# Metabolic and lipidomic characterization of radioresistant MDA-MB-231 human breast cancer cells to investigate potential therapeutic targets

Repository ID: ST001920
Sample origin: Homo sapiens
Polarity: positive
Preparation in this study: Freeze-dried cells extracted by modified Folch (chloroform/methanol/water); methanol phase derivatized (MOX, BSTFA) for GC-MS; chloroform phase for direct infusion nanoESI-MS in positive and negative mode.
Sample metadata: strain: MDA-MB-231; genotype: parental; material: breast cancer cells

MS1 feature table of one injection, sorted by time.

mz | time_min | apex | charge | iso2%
822.9 | 0.71 | 2.0e4 | - | -
600.3 | 0.71 | 1.8e4 | - | -
1040.2 | 0.71 | 1.8e4 | - | -
702.7 | 0.71 | 1.7e4 | - | -
594.4 | 0.71 | 3.4e4 | - | -
610.2 | 0.71 | 2.9e4 | - | -
746.9 | 0.71 | 2.4e4 | - | -
592.9 | 0.71 | 2.4e4 | - | -
799.5 | 0.71 | 1.8e4 | - | -
1033.1 | 0.71 | 1.7e4 | - | -
703.5 | 0.71 | 2.7e4 | - | -
799.8 | 0.71 | 2.5e4 | - | -
523.1 | 0.71 | 2.2e4 | - | -
579.9 | 0.71 | 2.0e4 | - | -
624.3 | 0.71 | 1.7e4 | - | -
844.1 | 0.71 | 1.7e4 | - | -
820.2 | 0.71 | 3.4e4 | - | -
704.6 | 0.71 | 2.3e4 | - | -
815.2 | 0.71 | 2.1e4 | - | -
810.3 | 0.71 | 2.1e4 | - | -
612.9 | 0.71 | 2.0e4 | - | -
537.3 | 0.71 | 1.8e4 | - | -
813.2 | 0.71 | 1.8e4 | - | -
641.1 | 0.71 | 1.8e4 | - | -
813.7 | 0.71 | 1.8e4 | - | -
585.5 | 0.71 | 1.7e4 | - | -
1085.2 | 0.71 | 1.7e4 | - | -
575.6 | 0.71 | 1.9e4 | - | -
676.0 | 0.71 | 1.9e4 | - | -
984.9 | 0.71 | 1.7e4 | - | -
623.4 | 0.71 | 1.7e4 | - | -
1009.5 | 0.72 | 3.4e4 | - | -
748.5 | 0.72 | 2.1e4 | 1 | -
537.1 | 0.72 | 2.0e4 | - | -
842.9 | 0.72 | 1.7e4 | - | -
835.8 | 0.72 | 1.7e4 | - | -
597.7 | 0.72 | 1.6e4 | - | -
585.1 | 0.72 | 3.1e4 | 1 | -
610.9 | 0.72 | 3.1e4 | - | -
680.0 | 0.72 | 2.1e4 | - | -
1057.2 | 0.72 | 1.9e4 | - | -
824.7 | 0.72 | 1.8e4 | - | -
759.5 | 0.72 | 3.2e4 | - | -
895.8 | 0.72 | 3.1e4 | - | -
799.9 | 0.72 | 2.6e4 | - | -
824.4 | 0.72 | 1.7e4 | - | -
718.5 | 0.72 | 2.5e4 | - | -
1015.6 | 0.72 | 2.0e4 | - | -
705.6 | 0.72 | 1.9e4 | - | -
945.0 | 0.72 | 1.8e4 | - | -
791.4 | 0.72 | 1.7e4 | - | -
842.5 | 0.72 | 1.7e4 | 1 | -
531.9 | 0.72 | 2.4e4 | - | -
611.7 | 0.72 | 2.1e4 | - | -
799.1 | 0.72 | 2.0e4 | - | -
598.3 | 0.72 | 1.9e4 | - | -
944.1 | 0.72 | 1.8e4 | - | -
768.4 | 0.73 | 2.5e4 | - | -
705.3 | 0.73 | 2.2e4 | - | -
1037.6 | 0.73 | 2.0e4 | - | -
522.6 | 0.73 | 2.0e4 | - | -
677.0 | 0.73 | 1.9e4 | - | -
639.1 | 0.73 | 1.8e4 | - | -
824.5 | 0.73 | 1.8e4 | - | -
608.0 | 0.73 | 1.6e4 | - | -
768.5 | 0.73 | 2.9e4 | 1 | -
819.9 | 0.73 | 2.9e4 | - | -
811.4 | 0.73 | 2.3e4 | - | -
810.9 | 0.73 | 1.8e4 | - | -
1034.2 | 0.73 | 1.7e4 | - | -
686.2 | 0.73 | 1.7e4 | - | -
592.8 | 0.73 | 2.9e4 | - | -
564.2 | 0.73 | 2.7e4 | 1 | -
796.3 | 0.73 | 2.4e4 | - | -
832.6 | 0.73 | 2.4e4 | - | -
817.5 | 0.73 | 2.7e4 | - | -
746.2 | 0.73 | 2.6e4 | - | -
774.7 | 0.73 | 2.5e4 | - | -
508.7 | 0.73 | 2.4e4 | - | -
834.8 | 0.73 | 2.0e4 | - | -
607.5 | 0.73 | 1.6e4 | - | -
783.4 | 0.73 | 2.5e4 | - | -
1039.7 | 0.73 | 2.0e4 | 1 | -
732.0 | 0.73 | 2.0e4 | - | -
815.1 | 0.73 | 1.9e4 | - | -
1033.9 | 0.73 | 1.9e4 | - | -
702.6 | 0.73 | 1.7e4 | - | -
1038.3 | 0.73 | 1.7e4 | - | -
677.3 | 0.73 | 1.7e4 | - | -
578.7 | 0.74 | 3.4e4 | - | -
790.0 | 0.74 | 2.5e4 | - | -
985.5 | 0.74 | 2.4e4 | - | -
595.6 | 0.74 | 2.3e4 | 1 | -
564.2 | 0.74 | 2.2e4 | 1 | -
626.1 | 0.74 | 1.9e4 | - | -
641.1 | 0.74 | 1.7e4 | - | -
816.2 | 0.74 | 2.5e4 | - | -
1036.3 | 0.74 | 2.3e4 | 1 | -
774.9 | 0.74 | 2.2e4 | 1 | -
684.0 | 0.74 | 2.2e4 | - | -
